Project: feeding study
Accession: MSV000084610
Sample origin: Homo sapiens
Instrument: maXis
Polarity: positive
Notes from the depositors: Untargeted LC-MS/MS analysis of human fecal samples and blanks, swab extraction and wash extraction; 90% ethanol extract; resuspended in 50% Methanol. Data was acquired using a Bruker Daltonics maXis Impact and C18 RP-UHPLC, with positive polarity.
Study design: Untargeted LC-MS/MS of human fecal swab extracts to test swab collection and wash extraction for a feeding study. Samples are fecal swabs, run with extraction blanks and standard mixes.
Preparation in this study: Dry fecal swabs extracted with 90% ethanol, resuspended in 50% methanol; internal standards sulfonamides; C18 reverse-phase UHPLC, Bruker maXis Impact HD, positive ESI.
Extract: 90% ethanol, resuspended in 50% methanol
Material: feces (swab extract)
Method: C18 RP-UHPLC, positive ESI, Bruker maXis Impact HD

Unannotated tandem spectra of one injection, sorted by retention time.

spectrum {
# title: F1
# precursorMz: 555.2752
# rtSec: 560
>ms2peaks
(123.040 | 100);(181.083 | 70);
(137.059 | 55);(209.076 | 47);
(237.110 | 43);(195.099 | 43);
(295.115 | 42);(197.078 | 40);
(295.151 | 40);(251.124 | 39);
(235.131 | 38);(311.150 | 36);
(211.095 | 35);(193.083 | 34);
(267.118 | 33);(313.159 | 33);
(123.079 | 30);(253.102 | 29);
(309.168 | 29);(239.124 | 28);
(179.067 | 26);(255.120 | 26);
(223.092 | 25);(555.278 | 24);
(177.088 | 23);(183.062 | 22);
(179.104 | 22);(553.263 | 22);
(121.101 | 21);(151.073 | 21);
(207.099 | 21);(281.137 | 21);
(253.139 | 20);(553.301 | 20);
(125.020 | 20);(277.143 | 19)
}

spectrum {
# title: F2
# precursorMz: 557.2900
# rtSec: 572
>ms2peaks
(181.083 | 100);(123.042 | 84);
(311.144 | 55);(555.275 | 54);
(237.110 | 52);(209.078 | 51);
(137.057 | 49);(255.121 | 43);
(197.078 | 42);(193.082 | 41);
(251.124 | 36);(253.104 | 35);
(195.098 | 34);(183.063 | 32);
(313.161 | 32);(295.152 | 32);
(223.093 | 26);(267.121 | 26);
(557.295 | 25);(123.080 | 25);
(295.113 | 25);(307.153 | 24);
(297.129 | 24);(235.130 | 24);
(239.125 | 23);(221.115 | 23);
(211.090 | 22);(309.166 | 22);
(329.157 | 21);(279.156 | 21);
(139.074 | 20);(283.117 | 20);
(293.133 | 19);(281.135 | 19);
(293.171 | 19);(179.066 | 18)
}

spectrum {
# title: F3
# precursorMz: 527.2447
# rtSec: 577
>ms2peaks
(209.077 | 100);(123.042 | 81);
(181.083 | 68);(123.080 | 55);
(267.118 | 51);(223.094 | 42);
(237.112 | 40);(295.150 | 40);
(197.075 | 38);(193.083 | 36);
(137.057 | 35);(283.116 | 35);
(251.126 | 35);(195.098 | 34);
(137.096 | 34);(255.121 | 30);
(121.062 | 29);(139.074 | 28);
(163.074 | 28);(281.138 | 28);
(235.130 | 28);(109.101 | 28);
(525.277 | 27);(325.160 | 24);
(211.093 | 24);(207.098 | 24);
(239.092 | 23);(165.090 | 22);
(179.103 | 22);(279.124 | 22);
(121.102 | 22);(177.086 | 21);
(311.144 | 20);(97.064 | 20);
(295.118 | 19);(337.162 | 19)
}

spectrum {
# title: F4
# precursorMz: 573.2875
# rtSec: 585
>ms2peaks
(329.157 | 100);(181.084 | 65);
(571.470 | 63);(123.042 | 60);
(197.079 | 57);(137.057 | 45);
(237.109 | 45);(255.119 | 43);
(123.080 | 34);(209.077 | 33);
(313.161 | 32);(195.098 | 31);
(295.151 | 31);(253.104 | 29);
(311.147 | 29);(573.287 | 27);
(251.128 | 27);(269.134 | 26);
(253.140 | 24);(179.068 | 23);
(267.120 | 23);(223.095 | 23);
(571.275 | 22);(179.107 | 21);
(183.061 | 20);(211.094 | 20);
(571.417 | 20);(163.076 | 20);
(271.114 | 19);(297.129 | 18);
(235.127 | 18);(309.168 | 18);
(124.087 | 17);(325.160 | 17);
(97.065 | 15);(177.089 | 15)
}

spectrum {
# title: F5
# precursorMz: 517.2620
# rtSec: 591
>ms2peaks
(515.442 | 100);(123.042 | 79);
(197.077 | 69);(137.057 | 57);
(181.084 | 56);(237.108 | 52);
(255.122 | 49);(195.100 | 47);
(209.078 | 37);(121.062 | 30);
(251.124 | 29);(183.061 | 28);
(271.114 | 27);(269.136 | 27);
(517.267 | 27);(223.095 | 25);
(123.079 | 25);(325.162 | 22);
(211.094 | 22);(313.159 | 22);
(515.290 | 22);(515.241 | 20);
(97.066 | 20);(139.074 | 20);
(179.066 | 20);(169.084 | 20);
(329.158 | 19);(235.130 | 19);
(165.053 | 19);(179.105 | 19);
(193.083 | 18);(267.121 | 18);
(515.338 | 18);(111.080 | 17);
(307.155 | 17);(137.095 | 16)
}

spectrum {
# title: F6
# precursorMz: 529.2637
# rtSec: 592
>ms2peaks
(123.041 | 100);(209.080 | 83);
(197.077 | 60);(267.119 | 58);
(181.083 | 52);(255.119 | 42);
(283.114 | 40);(179.104 | 38);
(269.137 | 37);(137.057 | 37);
(237.109 | 36);(193.085 | 34);
(97.065 | 33);(223.095 | 33);
(329.156 | 30);(527.247 | 30);
(195.100 | 28);(123.082 | 27);
(179.069 | 27);(527.282 | 27);
(163.073 | 26);(529.267 | 26);
(139.074 | 25);(271.114 | 23);
(177.089 | 21);(137.095 | 21);
(251.123 | 21);(161.096 | 21);
(239.088 | 20);(183.062 | 20);
(121.101 | 19);(235.129 | 19);
(153.054 | 18);(341.158 | 18);
(95.085 | 18);(99.045 | 18)
}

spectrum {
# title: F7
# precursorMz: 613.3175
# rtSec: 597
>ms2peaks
(123.042 | 100);(329.156 | 84);
(195.099 | 78);(311.146 | 75);
(181.084 | 74);(295.153 | 71);
(137.057 | 70);(193.085 | 66);
(255.120 | 64);(237.110 | 64);
(197.080 | 58);(341.156 | 55);
(209.077 | 52);(313.162 | 50);
(267.122 | 45);(179.067 | 42);
(323.147 | 40);(611.342 | 39);
(309.168 | 38);(123.079 | 38);
(309.131 | 37);(179.105 | 37);
(283.115 | 36);(251.125 | 36);
(253.105 | 35);(369.190 | 34);
(367.170 | 33);(353.196 | 32);
(325.163 | 31);(610.335 | 31);
(183.063 | 29);(223.095 | 28);
(351.180 | 26);(235.133 | 25);
(239.089 | 25);(297.129 | 25)
}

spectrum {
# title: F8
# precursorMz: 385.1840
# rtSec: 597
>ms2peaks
(255.121 | 100);(123.041 | 63);
(183.062 | 50);(181.083 | 42);
(123.081 | 35);(237.108 | 27);
(121.063 | 25);(195.100 | 22);
(137.058 | 21);(197.078 | 21);
(179.066 | 19);(109.066 | 18);
(95.046 | 18);(223.097 | 16);
(137.095 | 15);(383.206 | 14);
(139.074 | 14);(109.101 | 13);
(121.101 | 13);(385.182 | 12);
(107.086 | 12);(383.171 | 12);
(179.106 | 12);(251.088 | 11);
(253.107 | 11);(97.064 | 11);
(113.060 | 11);(123.117 | 11);
(99.045 | 10);(151.073 | 10);
(125.020 | 10);(149.134 | 10);
(111.079 | 10);(111.044 | 10);
(153.092 | 10);(295.150 | 10)
}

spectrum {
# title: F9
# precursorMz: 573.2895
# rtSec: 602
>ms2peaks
(329.160 | 100);(123.041 | 98);
(571.470 | 81);(181.083 | 74);
(313.163 | 64);(197.077 | 64);
(255.119 | 55);(209.078 | 51);
(137.057 | 48);(123.080 | 43);
(237.110 | 39);(253.107 | 36);
(311.145 | 36);(571.285 | 34);
(183.064 | 31);(211.094 | 29);
(267.120 | 29);(195.099 | 28);
(235.132 | 27);(271.116 | 27);
(295.152 | 26);(251.126 | 26);
(327.178 | 25);(125.021 | 24);
(179.070 | 23);(253.139 | 22);
(515.444 | 22);(177.091 | 22);
(307.154 | 20);(97.065 | 20);
(325.162 | 19);(139.074 | 19);
(223.094 | 19);(309.164 | 19);
(293.176 | 19);(323.146 | 19)
}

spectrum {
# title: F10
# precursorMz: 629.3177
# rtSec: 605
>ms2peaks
(329.159 | 100);(123.042 | 61);
(181.085 | 51);(255.121 | 48);
(209.078 | 44);(341.158 | 39);
(195.100 | 36);(137.057 | 32);
(325.163 | 31);(253.106 | 31);
(237.109 | 30);(197.078 | 29);
(323.146 | 27);(267.121 | 27);
(123.080 | 26);(235.131 | 26);
(311.148 | 26);(183.062 | 25);
(269.137 | 25);(369.187 | 24);
(313.162 | 22);(211.092 | 22);
(223.094 | 21);(253.140 | 21);
(193.085 | 20);(251.127 | 20);
(385.183 | 20);(627.500 | 20);
(629.312 | 20);(179.069 | 19);
(165.050 | 17);(327.141 | 16);
(353.159 | 16);(295.151 | 16);
(387.194 | 15);(309.134 | 14)
}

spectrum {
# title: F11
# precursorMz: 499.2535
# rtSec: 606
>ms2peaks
(123.041 | 100);(181.084 | 74);
(237.111 | 67);(123.081 | 57);
(255.118 | 50);(195.097 | 48);
(209.076 | 39);(179.068 | 37);
(295.154 | 36);(499.251 | 34);
(235.131 | 34);(197.078 | 34);
(223.096 | 33);(251.126 | 33);
(179.105 | 32);(137.057 | 32);
(267.121 | 30);(165.054 | 29);
(253.104 | 29);(221.117 | 27);
(165.091 | 27);(309.167 | 26);
(177.088 | 25);(369.188 | 25);
(325.162 | 24);(497.273 | 23);
(183.064 | 22);(293.137 | 21);
(97.066 | 21);(111.083 | 20);
(121.064 | 20);(253.139 | 20);
(311.148 | 20);(121.100 | 20);
(309.130 | 18);(193.084 | 18)
}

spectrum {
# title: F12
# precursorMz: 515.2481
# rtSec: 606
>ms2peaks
(123.042 | 100);(255.120 | 78);
(181.084 | 74);(197.079 | 60);
(123.080 | 59);(195.099 | 59);
(209.079 | 55);(237.109 | 49);
(267.121 | 44);(137.058 | 43);
(513.269 | 31);(253.141 | 30);
(325.166 | 29);(183.063 | 28);
(223.097 | 28);(295.151 | 27);
(193.084 | 27);(269.135 | 27);
(253.106 | 26);(251.127 | 26);
(97.064 | 26);(179.067 | 26);
(211.094 | 25);(138.065 | 25);
(113.062 | 24);(137.096 | 23);
(177.090 | 23);(139.075 | 23);
(99.043 | 22);(256.266 | 22);
(512.507 | 21);(311.145 | 21);
(121.064 | 21);(111.080 | 20);
(121.101 | 20);(283.264 | 20)
}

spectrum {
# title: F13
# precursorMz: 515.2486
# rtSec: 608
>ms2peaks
(123.042 | 100);(197.079 | 89);
(209.080 | 76);(181.083 | 74);
(255.123 | 69);(137.059 | 65);
(237.112 | 64);(267.122 | 55);
(195.099 | 53);(123.080 | 46);
(137.095 | 45);(325.163 | 43);
(179.067 | 42);(211.095 | 42);
(513.265 | 42);(269.138 | 36);
(223.095 | 34);(253.106 | 33);
(193.084 | 32);(383.204 | 30);
(283.117 | 30);(313.166 | 30);
(179.105 | 30);(97.066 | 27);
(253.140 | 26);(271.117 | 26);
(459.415 | 26);(113.060 | 25);
(295.154 | 25);(111.080 | 25);
(251.131 | 24);(138.063 | 23);
(165.054 | 23);(512.505 | 22);
(139.073 | 22);(155.069 | 20)
}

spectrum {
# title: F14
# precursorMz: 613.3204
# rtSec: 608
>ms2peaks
(123.042 | 100);(181.084 | 69);
(209.079 | 58);(341.159 | 55);
(137.058 | 53);(329.156 | 53);
(197.079 | 53);(237.110 | 52);
(255.120 | 52);(295.151 | 49);
(195.099 | 46);(193.084 | 38);
(311.146 | 35);(179.067 | 34);
(123.080 | 34);(313.163 | 33);
(325.164 | 33);(323.148 | 33);
(251.124 | 33);(253.105 | 32);
(613.324 | 30);(177.090 | 29);
(339.142 | 27);(253.143 | 25);
(179.105 | 25);(309.166 | 24);
(183.063 | 24);(239.124 | 23);
(163.074 | 23);(97.064 | 23);
(293.139 | 23);(221.116 | 23);
(223.095 | 23);(277.141 | 22);
(295.115 | 22);(337.163 | 22)
}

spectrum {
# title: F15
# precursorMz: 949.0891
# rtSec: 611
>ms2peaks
(949.088 | 100);(123.042 | 5);
(197.078 | 4);(513.399 | 4);
(133.086 | 4);(557.425 | 4);
(946.617 | 3);(123.081 | 3);
(195.099 | 3);(181.084 | 3);
(267.121 | 3);(209.079 | 2);
(193.084 | 2);(255.120 | 2);
(188.103 | 2);(514.401 | 2);
(211.094 | 2);(271.116 | 2);
(149.098 | 2);(529.266 | 2);
(237.109 | 2);(385.186 | 2);
(947.480 | 2);(137.057 | 2);
(144.076 | 2);(177.113 | 2);
(99.045 | 2);(946.107 | 2);
(233.174 | 2);(471.225 | 2);
(251.126 | 2);(558.432 | 2);
(253.107 | 2);(235.130 | 2);
(283.118 | 2);(117.092 | 2)
}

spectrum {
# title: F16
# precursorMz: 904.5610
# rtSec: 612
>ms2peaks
(904.560 | 100);(557.420 | 6);
(123.043 | 4);(149.096 | 3);
(513.394 | 3);(133.087 | 3);
(209.079 | 3);(166.091 | 2);
(177.114 | 2);(197.078 | 2);
(255.120 | 2);(293.140 | 2);
(237.110 | 2);(117.091 | 2);
(211.096 | 2);(195.100 | 2);
(181.085 | 2);(123.081 | 2);
(113.060 | 2);(558.432 | 2);
(471.225 | 1);(902.082 | 1);
(461.233 | 1);(188.103 | 1);
(139.075 | 1);(144.077 | 1);
(473.239 | 1);(115.075 | 1);
(137.058 | 1);(295.153 | 1);
(89.060 | 1);(902.594 | 1);
(99.044 | 1);(499.252 | 1);
(179.105 | 1);(97.064 | 1)
}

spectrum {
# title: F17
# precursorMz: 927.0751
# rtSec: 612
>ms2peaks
(927.074 | 100);(557.423 | 4);
(149.097 | 3);(513.396 | 3);
(133.087 | 2);(197.082 | 2);
(166.092 | 2);(177.115 | 2);
(924.594 | 2);(251.128 | 2);
(249.111 | 2);(123.042 | 2);
(255.123 | 2);(123.082 | 2);
(144.077 | 2);(209.078 | 1);
(115.076 | 1);(188.104 | 1);
(443.228 | 1);(175.134 | 1);
(471.218 | 1);(181.083 | 1);
(237.110 | 1);(195.098 | 1);
(253.104 | 1);(381.191 | 1);
(558.422 | 1);(924.090 | 1);
(477.253 | 1);(427.232 | 1);
(179.104 | 1);(311.149 | 1);
(329.160 | 1);(295.156 | 1);
(211.095 | 1);(461.238 | 1)
}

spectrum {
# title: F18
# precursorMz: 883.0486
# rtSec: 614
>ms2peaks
(883.048 | 100);(557.421 | 3);
(133.087 | 3);(149.097 | 3);
(513.399 | 2);(166.091 | 2);
(177.112 | 2);(293.140 | 2);
(558.429 | 2);(144.078 | 1);
(89.060 | 1);(880.570 | 1);
(123.042 | 1);(237.111 | 1);
(181.084 | 1);(514.399 | 1);
(188.102 | 1);(137.058 | 1);
(255.122 | 1);(99.046 | 1);
(209.079 | 1);(249.114 | 1);
(117.091 | 1);(197.078 | 1);
(311.150 | 1);(880.070 | 1);
(267.120 | 1);(210.116 | 1);
(443.227 | 1);(123.081 | 1);
(221.137 | 1);(223.095 | 1);
(211.095 | 1);(113.060 | 1);
(489.234 | 1);(251.130 | 1)
}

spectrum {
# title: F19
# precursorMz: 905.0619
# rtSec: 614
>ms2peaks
(905.062 | 100);(123.041 | 4);
(557.425 | 3);(513.396 | 3);
(197.079 | 2);(149.096 | 2);
(209.079 | 2);(133.086 | 2);
(181.085 | 2);(137.058 | 2);
(144.078 | 2);(459.223 | 2);
(123.081 | 2);(293.139 | 2);
(179.072 | 2);(188.103 | 2);
(903.467 | 2);(207.102 | 2);
(177.111 | 2);(295.154 | 2);
(253.105 | 2);(425.221 | 2);
(89.059 | 2);(255.121 | 2);
(195.100 | 2);(211.096 | 2);
(443.226 | 1);(115.075 | 1);
(249.112 | 1);(369.191 | 1);
(117.090 | 1);(193.085 | 1);
(558.428 | 1);(499.249 | 1);
(329.157 | 1);(903.092 | 1)
}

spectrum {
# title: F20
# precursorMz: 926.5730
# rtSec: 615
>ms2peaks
(926.571 | 100);(839.020 | 17);
(197.080 | 15);(123.081 | 14);
(123.042 | 14);(181.084 | 12);
(195.101 | 12);(237.111 | 11);
(211.094 | 10);(209.078 | 9);
(839.527 | 9);(271.116 | 9);
(838.524 | 9);(471.222 | 9);
(923.015 | 8);(193.084 | 8);
(557.425 | 8);(383.205 | 7);
(117.090 | 7);(235.133 | 7);
(137.056 | 7);(253.103 | 7);
(495.249 | 6);(175.133 | 6);
(311.153 | 6);(223.097 | 6);
(283.120 | 6);(425.220 | 6);
(251.124 | 6);(169.085 | 6);
(459.224 | 6);(369.191 | 6);
(443.228 | 6);(177.090 | 6);
(267.122 | 6);(357.153 | 5)
}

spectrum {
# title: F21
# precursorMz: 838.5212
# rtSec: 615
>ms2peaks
(838.520 | 100);(149.096 | 4);
(557.422 | 3);(133.086 | 2);
(513.397 | 2);(177.113 | 2);
(166.090 | 2);(144.077 | 2);
(249.112 | 1);(558.424 | 1);
(293.138 | 1);(188.103 | 1);
(123.042 | 1);(99.045 | 1);
(237.110 | 1);(514.399 | 1);
(89.061 | 1);(267.121 | 1);
(836.544 | 1);(137.056 | 1);
(209.079 | 1);(195.100 | 1);
(836.045 | 1);(181.084 | 1);
(251.125 | 1);(197.080 | 1);
(210.117 | 1);(329.159 | 1);
(117.091 | 1);(221.138 | 1);
(387.203 | 1);(271.119 | 1);
(179.108 | 1);(403.196 | 1);
(211.096 | 1)
}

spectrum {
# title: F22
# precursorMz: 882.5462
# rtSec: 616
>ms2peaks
(882.547 | 100);(123.043 | 5);
(237.113 | 5);(181.085 | 5);
(166.091 | 4);(255.122 | 4);
(557.418 | 4);(209.083 | 4);
(197.078 | 3);(117.091 | 3);
(249.110 | 3);(195.101 | 3);
(177.113 | 3);(133.087 | 3);
(283.118 | 3);(295.153 | 3);
(123.081 | 3);(137.056 | 3);
(149.097 | 3);(169.086 | 3);
(441.215 | 2);(253.107 | 2);
(795.002 | 2);(497.247 | 2);
(459.225 | 2);(513.393 | 2);
(137.096 | 2);(153.054 | 2);
(269.134 | 2);(175.133 | 2);
(188.104 | 2);(99.045 | 2);
(293.175 | 2);(267.120 | 2);
(179.103 | 2);(293.139 | 2)
}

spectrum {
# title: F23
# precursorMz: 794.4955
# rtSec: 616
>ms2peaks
(794.494 | 100);(149.096 | 4);
(557.422 | 4);(133.086 | 3);
(513.395 | 2);(249.111 | 2);
(99.045 | 1);(558.427 | 1);
(177.112 | 1);(166.090 | 1);
(89.060 | 1);(237.108 | 1);
(293.140 | 1);(123.041 | 1);
(514.405 | 1);(209.078 | 1);
(197.077 | 1);(211.094 | 1);
(144.077 | 1);(255.120 | 1);
(188.104 | 1);(123.083 | 1);
(267.120 | 1);(137.058 | 1);
(329.158 | 1);(387.204 | 1);
(117.091 | 1);(403.194 | 1);
(221.140 | 1);(195.101 | 1);
(181.085 | 1);(179.068 | 1);
(235.130 | 1);(210.115 | 1);
(477.239 | 1);(131.070 | 1)
}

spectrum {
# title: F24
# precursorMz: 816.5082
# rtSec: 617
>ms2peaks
(816.507 | 100);(149.096 | 3);
(557.423 | 2);(513.397 | 2);
(133.087 | 2);(249.115 | 2);
(144.078 | 2);(166.091 | 1);
(123.042 | 1);(177.114 | 1);
(293.141 | 1);(558.429 | 1);
(99.045 | 1);(197.078 | 1);
(209.078 | 1);(137.057 | 1);
(89.060 | 1);(188.104 | 1);
(181.084 | 1);(237.112 | 1);
(514.398 | 1);(195.098 | 1);
(255.122 | 1);(253.107 | 1);
(123.081 | 1);(221.137 | 1);
(415.194 | 1);(683.360 | 1);
(294.142 | 1);(117.091 | 1);
(163.111 | 1);(221.118 | 1);
(443.228 | 1);(247.097 | 1);
(251.126 | 1)
}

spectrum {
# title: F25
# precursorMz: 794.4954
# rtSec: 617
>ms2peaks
(794.494 | 100);(149.096 | 3);
(557.423 | 3);(133.086 | 3);
(513.397 | 2);(177.113 | 2);
(293.139 | 2);(166.089 | 2);
(144.077 | 2);(188.103 | 1);
(249.113 | 1);(558.424 | 1);
(89.060 | 1);(123.041 | 1);
(99.044 | 1);(255.121 | 1);
(514.399 | 1);(137.058 | 1);
(221.140 | 1);(237.111 | 1);
(197.079 | 1);(209.079 | 1);
(792.014 | 1);(403.194 | 1);
(267.121 | 1);(210.117 | 1)
}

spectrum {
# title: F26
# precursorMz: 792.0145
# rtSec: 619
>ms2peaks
(133.087 | 100);(149.096 | 95);
(557.427 | 87);(513.394 | 85);
(123.043 | 83);(166.089 | 83);
(137.058 | 66);(293.138 | 65);
(177.115 | 62);(255.121 | 59);
(249.112 | 57);(197.079 | 49);
(99.044 | 48);(443.224 | 44);
(117.091 | 43);(329.161 | 43);
(144.078 | 42);(209.079 | 42);
(139.076 | 41);(123.081 | 40);
(415.193 | 39);(188.103 | 38);
(558.427 | 37);(115.075 | 37);
(311.146 | 34);(403.199 | 34);
(385.186 | 34);(181.084 | 34);
(89.060 | 33);(790.450 | 33);
(137.097 | 32);(210.116 | 32);
(514.402 | 32);(221.136 | 30);
(195.096 | 30);(387.199 | 30)
}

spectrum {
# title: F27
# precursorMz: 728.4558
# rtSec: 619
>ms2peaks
(728.454 | 100);(149.096 | 5);
(329.159 | 3);(123.042 | 3);
(255.121 | 3);(513.397 | 3);
(133.086 | 3);(209.079 | 2);
(181.084 | 2);(237.110 | 2);
(293.138 | 2);(557.421 | 2);
(195.098 | 2);(137.058 | 2);
(369.191 | 2);(295.153 | 2);
(249.111 | 2);(197.080 | 2);
(183.064 | 2);(99.045 | 1);
(211.096 | 1);(387.198 | 1);
(97.065 | 1);(166.092 | 1);
(427.232 | 1);(425.215 | 1);
(381.189 | 1);(383.168 | 1);
(223.094 | 1);(123.080 | 1);
(177.113 | 1);(385.186 | 1);
(235.131 | 1);(267.124 | 1);
(89.059 | 1);(399.202 | 1)
}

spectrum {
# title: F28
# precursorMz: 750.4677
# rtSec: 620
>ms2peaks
(750.467 | 100);(149.096 | 3);
(133.087 | 2);(557.422 | 2);
(513.395 | 1);(144.077 | 1);
(293.139 | 1);(177.112 | 1);
(123.041 | 1);(99.044 | 1);
(166.090 | 1);(249.113 | 1);
(89.060 | 1);(255.120 | 1);
(197.079 | 1);(209.078 | 1);
(237.111 | 1);(137.057 | 1);
(188.104 | 1);(329.160 | 1);
(514.399 | 1);(195.101 | 1);
(181.085 | 1);(311.148 | 1);
(211.095 | 1);(403.195 | 1);
(123.080 | 1);(271.116 | 1);
(251.127 | 1);(97.065 | 1);
(183.061 | 1);(221.135 | 1);
(558.425 | 1);(387.202 | 1);
(307.155 | 1);(223.093 | 1)
}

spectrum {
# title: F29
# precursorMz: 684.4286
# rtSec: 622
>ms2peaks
(684.428 | 100);(123.042 | 7);
(329.159 | 7);(149.098 | 7);
(209.080 | 6);(255.122 | 5);
(133.086 | 4);(195.100 | 4);
(295.154 | 4);(197.079 | 4);
(293.138 | 4);(341.160 | 4);
(369.194 | 4);(381.192 | 4);
(237.111 | 4);(181.084 | 4);
(137.058 | 3);(123.080 | 3);
(193.085 | 3);(385.186 | 3);
(367.175 | 3);(223.095 | 3);
(183.063 | 3);(253.105 | 3);
(313.163 | 3);(513.245 | 3);
(99.045 | 2);(267.121 | 2);
(251.127 | 2);(179.106 | 2);
(253.143 | 2);(569.309 | 2);
(365.160 | 2);(179.068 | 2);
(113.059 | 2);(311.149 | 2)
}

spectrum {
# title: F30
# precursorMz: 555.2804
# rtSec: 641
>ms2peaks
(538.520 | 100);(181.083 | 96);
(124.086 | 84);(123.080 | 83);
(237.111 | 72);(123.043 | 69);
(209.080 | 68);(270.283 | 59);
(295.150 | 55);(193.083 | 53);
(255.121 | 47);(520.513 | 46);
(137.057 | 43);(197.079 | 43);
(307.156 | 43);(179.107 | 41);
(267.119 | 40);(195.099 | 40);
(97.064 | 37);(539.525 | 37);
(309.131 | 36);(223.094 | 36);
(553.295 | 36);(211.092 | 35);
(109.101 | 34);(311.145 | 34);
(555.281 | 33);(251.124 | 33);
(177.089 | 31);(309.168 | 30);
(183.066 | 30);(163.074 | 29);
(125.095 | 28);(295.117 | 28);
(235.130 | 28);(253.106 | 24)
}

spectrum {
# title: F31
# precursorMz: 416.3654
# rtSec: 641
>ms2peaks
(151.075 | 100);(150.067 | 21);
(191.107 | 20);(416.367 | 20);
(152.080 | 15);(177.091 | 8);
(123.080 | 5);(192.111 | 3);
(149.097 | 3);(95.087 | 3);
(97.065 | 3);(164.084 | 3);
(153.085 | 3);(135.082 | 3);
(205.122 | 3);(122.073 | 3);
(123.042 | 3);(111.044 | 3);
(109.101 | 3);(209.078 | 2);
(121.101 | 2);(163.075 | 2);
(107.086 | 2);(99.044 | 2);
(125.061 | 2);(124.086 | 2);
(137.097 | 2);(255.123 | 2)
}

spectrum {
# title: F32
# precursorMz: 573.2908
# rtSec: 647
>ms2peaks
(123.041 | 100);(255.120 | 88);
(329.159 | 77);(123.080 | 74);
(237.112 | 65);(124.086 | 64);
(181.083 | 59);(137.057 | 57);
(197.079 | 51);(195.098 | 50);
(179.105 | 49);(573.295 | 38);
(571.469 | 37);(139.075 | 37);
(571.304 | 34);(253.106 | 34);
(313.163 | 32);(209.078 | 32);
(211.093 | 31);(169.086 | 31);
(183.064 | 30);(123.116 | 30);
(223.095 | 29);(95.085 | 27);
(99.044 | 27);(309.167 | 26);
(138.064 | 25);(269.135 | 25);
(165.053 | 24);(121.102 | 24);
(239.127 | 24);(267.120 | 24);
(193.084 | 24);(221.117 | 23);
(179.068 | 23);(311.146 | 22)
}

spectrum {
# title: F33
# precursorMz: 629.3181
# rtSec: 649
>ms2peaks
(329.159 | 100);(627.534 | 63);
(181.084 | 59);(255.120 | 55);
(123.042 | 52);(137.057 | 45);
(209.080 | 39);(123.080 | 38);
(323.145 | 37);(237.111 | 36);
(341.157 | 32);(313.161 | 32);
(97.065 | 31);(195.101 | 31);
(183.064 | 31);(139.074 | 27);
(267.121 | 26);(311.145 | 26);
(138.065 | 25);(193.085 | 24);
(124.085 | 24);(137.095 | 23);
(369.193 | 23);(325.161 | 22);
(197.080 | 22);(627.337 | 22);
(179.107 | 20);(223.096 | 20);
(165.090 | 20);(295.116 | 19);
(309.170 | 18);(211.096 | 18);
(179.068 | 17);(327.180 | 17);
(151.147 | 17);(295.153 | 16)
}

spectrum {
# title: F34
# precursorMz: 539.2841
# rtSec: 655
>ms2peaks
(124.087 | 100);(282.280 | 97);
(123.080 | 67);(123.042 | 52);
(181.086 | 42);(295.151 | 38);
(195.101 | 36);(137.096 | 36);
(237.111 | 33);(235.130 | 29);
(97.065 | 27);(293.138 | 26);
(283.283 | 26);(109.101 | 25);
(193.082 | 25);(251.126 | 25);
(209.078 | 24);(137.057 | 24);
(223.094 | 24);(207.100 | 23);
(115.076 | 23);(537.268 | 22);
(299.308 | 22);(169.086 | 22);
(113.059 | 21);(295.117 | 21);
(135.082 | 20);(179.069 | 19);
(255.121 | 18);(281.295 | 18);
(107.085 | 18);(267.119 | 17);
(139.112 | 16);(137.133 | 16);
(279.122 | 16);(109.063 | 16)
}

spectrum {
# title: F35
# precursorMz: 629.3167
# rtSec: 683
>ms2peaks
(329.158 | 100);(123.081 | 67);
(197.079 | 51);(123.042 | 47);
(181.084 | 43);(137.057 | 42);
(255.121 | 39);(195.101 | 38);
(124.088 | 37);(295.153 | 37);
(341.158 | 36);(237.110 | 35);
(311.149 | 30);(211.093 | 28);
(325.163 | 27);(97.065 | 27);
(313.160 | 24);(209.080 | 22);
(323.146 | 22);(111.082 | 21);
(139.075 | 21);(251.127 | 21);
(239.090 | 21);(330.160 | 21);
(253.141 | 20);(627.315 | 19);
(121.063 | 19);(113.058 | 19);
(169.085 | 18);(121.103 | 18);
(165.091 | 18);(115.076 | 18);
(339.147 | 18);(235.129 | 17);
(137.097 | 16);(179.070 | 16)
}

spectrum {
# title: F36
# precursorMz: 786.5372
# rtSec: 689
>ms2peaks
(124.087 | 100);(607.395 | 39);
(551.333 | 37);(663.457 | 36);
(495.270 | 28);(608.396 | 18);
(664.460 | 16);(181.084 | 11);
(552.333 | 11);(123.041 | 10);
(255.120 | 8);(496.269 | 7);
(439.203 | 7);(237.111 | 7);
(209.082 | 6);(195.099 | 6);
(253.105 | 6);(125.090 | 6);
(329.160 | 6);(193.083 | 5);
(197.077 | 5);(403.193 | 5);
(311.148 | 5);(387.202 | 5);
(251.126 | 4);(665.460 | 4);
(97.067 | 4);(137.056 | 4);
(115.076 | 4);(271.119 | 4);
(325.163 | 4);(385.181 | 4);
(409.184 | 4);(179.069 | 4);
(293.174 | 3);(179.106 | 3)
}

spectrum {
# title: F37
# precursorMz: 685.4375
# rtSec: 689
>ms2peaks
(685.440 | 100);(329.158 | 20);
(255.121 | 13);(123.043 | 12);
(195.099 | 8);(181.086 | 7);
(123.080 | 7);(341.157 | 7);
(237.108 | 7);(381.189 | 7);
(385.187 | 7);(193.083 | 6);
(323.150 | 6);(137.096 | 6);
(295.152 | 6);(325.163 | 6);
(179.070 | 6);(369.189 | 6);
(309.134 | 5);(313.162 | 5);
(179.105 | 5);(427.225 | 5);
(137.057 | 5);(281.136 | 5);
(387.198 | 5);(235.130 | 5);
(197.081 | 5);(124.085 | 4);
(97.067 | 4);(397.183 | 4);
(353.197 | 4);(221.116 | 4);
(367.174 | 4);(211.094 | 4);
(183.059 | 4);(209.081 | 4)
}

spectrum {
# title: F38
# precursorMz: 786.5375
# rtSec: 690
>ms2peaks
(124.087 | 100);(607.393 | 40);
(551.330 | 39);(663.457 | 38);
(495.269 | 33);(608.396 | 23);
(664.461 | 20);(552.336 | 14);
(496.270 | 9);(125.090 | 9);
(123.041 | 8);(123.081 | 7);
(439.207 | 6);(181.084 | 5);
(223.093 | 5);(97.065 | 5);
(209.078 | 5);(211.093 | 4);
(255.122 | 4);(137.057 | 4);
(369.188 | 4);(387.198 | 4);
(385.184 | 4);(237.110 | 4);
(665.458 | 4);(195.101 | 4);
(179.104 | 4);(415.193 | 3);
(267.119 | 3);(427.194 | 3);
(122.097 | 3);(397.187 | 3);
(111.081 | 3);(341.159 | 3);
(175.134 | 3);(235.132 | 3)
}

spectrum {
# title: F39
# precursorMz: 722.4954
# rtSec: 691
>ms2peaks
(551.332 | 100);(495.268 | 88);
(607.395 | 87);(663.455 | 62);
(608.398 | 41);(552.336 | 38);
(496.272 | 33);(685.441 | 30);
(664.460 | 28);(439.206 | 14);
(665.459 | 7);(609.402 | 6);
(686.440 | 6);(553.338 | 5);
(497.275 | 4);(209.080 | 4);
(383.141 | 4);(137.059 | 4);
(329.157 | 4);(123.081 | 4);
(124.086 | 3);(440.210 | 3);
(415.195 | 3);(181.081 | 3);
(197.078 | 3);(195.100 | 3);
(237.112 | 3);(123.043 | 3);
(193.086 | 3);(311.149 | 2);
(255.121 | 2);(341.160 | 2);
(323.153 | 2);(179.109 | 2);
(109.100 | 2);(325.164 | 2)
}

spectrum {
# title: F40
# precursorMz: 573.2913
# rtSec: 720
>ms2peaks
(329.158 | 100);(123.042 | 92);
(255.121 | 59);(181.083 | 55);
(137.058 | 54);(197.080 | 53);
(267.124 | 39);(195.099 | 38);
(183.064 | 38);(253.105 | 33);
(295.150 | 32);(571.277 | 32);
(311.147 | 32);(573.292 | 31);
(571.308 | 31);(313.162 | 29);
(209.081 | 28);(251.125 | 27);
(237.111 | 26);(571.498 | 25);
(193.083 | 25);(223.094 | 25);
(283.116 | 24);(179.104 | 23);
(239.125 | 23);(211.095 | 22);
(309.169 | 22);(327.140 | 22);
(571.478 | 22);(269.133 | 21);
(367.173 | 20);(179.069 | 19);
(124.086 | 18);(123.079 | 18);
(235.132 | 18);(239.090 | 17)
}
